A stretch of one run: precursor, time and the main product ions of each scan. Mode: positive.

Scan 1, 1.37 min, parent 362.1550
|M/Z|Intensity %|
|:-:|:-:|
|207.0623|54.3|
|169.0548|80.1|
|153.0351|71.0|
|118.0465|100.0|
|105.0545|55.1|
|91.0418|48.2|
|88.0098|61.9|
|79.0463|70.0|
|77.0285|63.1|
|67.0450|87.7|

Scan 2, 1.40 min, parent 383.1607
|M/Z|Intensity %|
|:-:|:-:|
|298.0944|52.1|
|255.1331|42.0|
|186.0402|45.7|
|164.0136|35.7|
|155.0560|43.2|
|146.0423|45.7|
|107.0366|38.1|
|91.0427|37.8|
|82.0190|41.8|
|81.0327|100.0|

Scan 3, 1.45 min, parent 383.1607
|M/Z|Intensity %|
|:-:|:-:|
|220.0572|64.3|
|197.0792|62.8|
|182.9951|57.3|
|180.0499|74.0|
|173.0498|55.4|
|170.0659|58.1|
|164.0735|100.0|
|109.0010|65.9|
|94.0553|66.6|
|84.0745|72.3|

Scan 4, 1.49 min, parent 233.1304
|M/Z|Intensity %|
|:-:|:-:|
|205.0354|39.8|
|152.0304|100.0|
|128.0245|29.7|
|115.0325|50.8|
|103.0358|47.2|
|91.0364|33.9|
|77.0238|55.3|
|66.0355|31.9|
|60.9995|38.5|
|57.0591|62.5|

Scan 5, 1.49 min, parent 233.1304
|M/Z|Intensity %|
|:-:|:-:|
|178.0300|38.8|
|176.0201|40.0|
|151.0291|90.2|
|141.0356|44.0|
|118.0438|41.9|
|113.0170|49.0|
|90.0260|46.0|
|77.0256|88.7|
|65.0262|100.0|
|51.0144|49.6|

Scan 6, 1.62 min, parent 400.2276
|M/Z|Intensity %|
|:-:|:-:|
|167.0413|73.8|
|132.0599|72.3|
|129.0498|61.5|
|117.0421|60.0|
|110.0182|61.3|
|103.0396|100.0|
|93.0450|72.2|
|91.0434|69.7|
|83.0348|61.9|
|77.0286|89.7|

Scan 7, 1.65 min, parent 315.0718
|M/Z|Intensity %|
|:-:|:-:|
|156.0561|44.2|
|153.0364|44.9|
|130.0466|44.6|
|115.0386|80.9|
|92.9856|52.9|
|92.0412|46.6|
|77.0271|100.0|
|75.0146|42.7|
|65.9990|50.5|
|54.9781|54.8|

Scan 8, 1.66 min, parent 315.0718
|M/Z|Intensity %|
|:-:|:-:|
|258.0727|64.6|
|244.0516|44.3|
|242.9557|40.6|
|242.1213|85.2|
|129.0314|36.9|
|115.0453|47.6|
|91.0412|100.0|
|90.0338|49.6|
|82.0535|41.3|
|79.0450|38.3|

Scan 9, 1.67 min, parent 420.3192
|M/Z|Intensity %|
|:-:|:-:|
|124.0441|12.9|
|123.0418|100.0|
|106.0158|20.4|
|81.0609|9.6|
|80.0411|54.0|
|78.0253|31.6|
|77.0285|7.7|
|67.0489|7.9|
|57.0645|14.5|
|55.0483|18.9|

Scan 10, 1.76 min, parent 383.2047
|M/Z|Intensity %|
|:-:|:-:|
|302.0508|75.7|
|201.0311|55.6|
|127.0388|81.6|
|119.0704|52.7|
|107.0732|74.7|
|92.0157|50.6|
|77.0273|54.2|
|71.0398|52.8|
|58.9993|100.0|
|55.0453|94.5|

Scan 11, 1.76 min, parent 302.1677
|M/Z|Intensity %|
|:-:|:-:|
|147.9994|13.9|
|120.9937|9.6|
|118.0467|10.7|
|117.0417|38.6|
|104.0358|14.8|
|88.0083|31.9|
|77.0295|12.9|
|71.0503|100.0|
|55.0471|74.9|
|55.0234|12.4|

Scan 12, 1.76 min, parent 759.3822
|M/Z|Intensity %|
|:-:|:-:|
|235.0695|18.7|
|211.0695|10.3|
|193.0647|85.0|
|184.9866|10.7|
|166.9790|16.2|
|140.9689|11.4|
|124.9736|20.7|
|124.9366|11.6|
|112.9758|9.1|
|98.9624|100.0|

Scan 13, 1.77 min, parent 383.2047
|M/Z|Intensity %|
|:-:|:-:|
|181.0531|100.0|
|180.0445|55.7|
|140.0346|67.7|
|135.0556|52.1|
|132.0429|42.5|
|120.0680|34.8|
|98.0169|54.4|
|96.0442|37.8|
|85.0168|38.6|
|71.0403|56.5|

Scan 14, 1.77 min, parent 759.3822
|M/Z|Intensity %|
|:-:|:-:|
|277.0759|9.3|
|235.0732|28.4|
|194.0701|8.7|
|193.0674|88.6|
|166.9831|8.8|
|124.9759|23.6|
|124.9398|12.9|
|112.9767|12.2|
|98.9643|100.0|
|56.9578|9.9|

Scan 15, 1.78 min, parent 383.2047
|M/Z|Intensity %|
|:-:|:-:|
|204.0622|30.3|
|182.0660|32.0|
|167.0521|44.5|
|143.0503|32.5|
|142.0554|29.8|
|104.0329|31.8|
|82.9879|49.0|
|59.0454|33.3|
|55.0461|100.0|
|53.0321|70.9|

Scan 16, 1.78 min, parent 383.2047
|M/Z|Intensity %|
|:-:|:-:|
|214.0320|44.9|
|207.0626|63.7|
|207.0336|44.4|
|199.0123|100.0|
|194.0688|46.6|
|140.0325|63.4|
|117.0422|61.6|
|71.0398|58.9|
|57.0258|61.4|
|53.0325|56.0|

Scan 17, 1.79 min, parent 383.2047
|M/Z|Intensity %|
|:-:|:-:|
|223.0098|44.0|
|211.0871|40.9|
|181.0546|45.7|
|167.0519|40.1|
|131.0421|46.9|
|108.9563|34.1|
|94.0518|74.0|
|91.0420|43.7|
|80.0386|100.0|
|69.0601|36.0|

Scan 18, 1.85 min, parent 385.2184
|M/Z|Intensity %|
|:-:|:-:|
|255.0146|9.5|
|105.0688|100.0|
|104.0582|14.3|
|103.0525|20.3|
|91.0534|18.5|
|79.0535|51.4|
|77.0399|64.8|
|71.0470|9.0|
|70.0623|9.1|
|65.0371|9.8|

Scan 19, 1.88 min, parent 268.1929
|M/Z|Intensity %|
|:-:|:-:|
|168.0594|56.9|
|167.0533|100.0|
|166.0453|29.9|
|118.0507|66.2|
|117.0426|24.3|
|93.0475|26.4|
|91.0430|36.5|
|77.0305|62.0|
|53.0319|28.4|
|51.0177|39.0|

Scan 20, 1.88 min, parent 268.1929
|M/Z|Intensity %|
|:-:|:-:|
|168.0578|64.4|
|167.0536|100.0|
|118.0534|26.2|
|117.0430|24.0|
|115.0406|21.8|
|107.0519|29.2|
|91.0435|43.6|
|80.0416|57.2|
|77.0294|79.6|
|51.0173|25.2|

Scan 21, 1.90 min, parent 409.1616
|M/Z|Intensity %|
|:-:|:-:|
|219.0598|56.0|
|199.0637|47.6|
|192.0520|56.9|
|136.0562|52.2|
|118.0469|53.5|
|107.0412|54.4|
|91.0415|100.0|
|81.0344|50.2|
|77.0287|92.3|
|57.0241|81.3|

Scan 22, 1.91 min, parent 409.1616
|M/Z|Intensity %|
|:-:|:-:|
|367.1286|44.5|
|250.1298|100.0|
|250.0652|33.4|
|208.0469|34.9|
|186.0684|42.5|
|122.0672|36.2|
|119.0485|37.8|
|77.0290|37.0|
|59.0410|41.5|
|57.0275|39.2|

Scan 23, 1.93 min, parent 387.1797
|M/Z|Intensity %|
|:-:|:-:|
|106.0620|9.3|
|105.0578|100.0|
|103.0423|23.4|
|93.0595|3.8|
|91.0442|7.8|
|79.0457|42.8|
|77.0294|51.1|
|69.0259|3.5|
|51.0168|4.3|

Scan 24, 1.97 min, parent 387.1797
|M/Z|Intensity %|
|:-:|:-:|
|106.0622|9.6|
|105.0586|100.0|
|104.0469|3.6|
|103.0426|24.1|
|93.0575|3.7|
|91.0434|5.3|
|79.0459|49.4|
|77.0301|41.0|
|65.0308|3.9|
|51.0168|4.6|

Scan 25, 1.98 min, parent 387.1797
|M/Z|Intensity %|
|:-:|:-:|
|106.0601|6.3|
|105.0585|100.0|
|103.0427|23.2|
|91.0428|4.0|
|79.0459|39.5|
|78.0325|3.8|
|77.0305|41.8|
|70.0567|5.8|
|51.0155|4.7|

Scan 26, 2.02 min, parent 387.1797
|M/Z|Intensity %|
|:-:|:-:|
|106.0918|7.5|
|105.0889|100.0|
|103.0725|14.9|
|91.0706|6.7|
|80.0716|3.9|
|79.0683|44.3|
|77.0521|34.5|

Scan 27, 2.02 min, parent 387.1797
|M/Z|Intensity %|
|:-:|:-:|
|106.0616|18.6|
|105.0586|100.0|
|103.0427|21.2|
|91.0445|6.0|
|79.0456|41.8|
|77.0300|63.4|
|65.0323|4.2|

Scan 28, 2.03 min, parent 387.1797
|M/Z|Intensity %|
|:-:|:-:|
|106.0620|7.7|
|105.0572|100.0|
|103.0426|22.9|
|80.0509|4.7|
|79.0454|49.9|
|77.0297|44.2|

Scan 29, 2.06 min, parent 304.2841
|M/Z|Intensity %|
|:-:|:-:|
|128.0361|6.3|
|121.0458|7.6|
|120.0780|15.9|
|104.0372|6.3|
|88.0646|22.4|
|74.0496|23.2|
|57.0631|10.4|
|57.0457|7.5|
|56.0422|100.0|
|55.0460|9.2|

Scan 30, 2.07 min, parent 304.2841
|M/Z|Intensity %|
|:-:|:-:|
|178.0175|8.5|
|104.0367|16.1|
|88.0665|71.3|
|74.0508|8.2|
|69.0606|19.1|
|58.0664|43.0|
|57.0635|31.9|
|57.0462|17.4|
|56.0432|100.0|
|53.0322|8.9|

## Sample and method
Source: Antarctic bacteria
Mass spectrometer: Agilent QTOF
Medium: M2
Treatment: sodium nitroprusside (SNP)
Study: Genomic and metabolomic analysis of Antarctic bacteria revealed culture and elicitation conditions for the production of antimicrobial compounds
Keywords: Metabolome, Antarctic, Bacteria
